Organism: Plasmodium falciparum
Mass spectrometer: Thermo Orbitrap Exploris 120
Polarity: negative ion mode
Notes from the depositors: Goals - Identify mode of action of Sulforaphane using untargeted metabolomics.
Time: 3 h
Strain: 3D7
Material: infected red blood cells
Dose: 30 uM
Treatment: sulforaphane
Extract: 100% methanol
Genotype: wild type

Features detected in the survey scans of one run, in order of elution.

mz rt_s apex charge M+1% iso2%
307.761 1106 1.4e5 - - -
134.865 1106 1.2e5 - - -
205.832 1107 7.0e5 - - -
292.767 1107 6.4e5 - - -
383.698 1107 4.0e5 - - -
385.696 1107 3.1e5 - - -
376.730 1107 2.5e5 - - -
381.700 1107 2.1e5 - - -
387.694 1107 1.7e5 - - -
134.866 1107 7.8e4 - - -
476.626 1107 6.7e4 - - -
778.576 1107 6.6e4 - - -
198.865 1108 3.6e5 - - -
207.830 1108 2.4e5 - - -
846.587 1108 2.3e5 1 53 -
132.868 1108 2.2e5 - - -
474.628 1108 1.6e5 - - -
472.630 1108 1.3e5 - - -
470.632 1108 7.1e4 - - -
296.763 1109 5.3e5 - - -
298.761 1109 1.3e5 - - -
136.863 1109 7.9e4 - - -
203.834 1110 7.4e5 - - -
587.202 1110 1.2e5 - - -
306.076 1110 9.5e4 - - -
105.936 1111 6.4e5 - - -
107.934 1111 2.8e5 - - -
225.168 1111 7.7e4 - - -
276.799 1111 7.0e4 - - -
823.591 1111 9.8e4 - - -
794.555 1112 2.6e5 - - -
123.045 1112 8.4e4 - - -
848.603 1113 7.7e5 1 49 -
873.671 1113 5.2e5 - - -
93.034 1115 2.1e5 - - -
822.586 1115 1.9e5 - - -
834.587 1115 1.0e5 - - -
726.500 1116 8.1e4 - - -
93.020 1116 8.0e4 - - -
874.674 1117 2.9e5 - - -
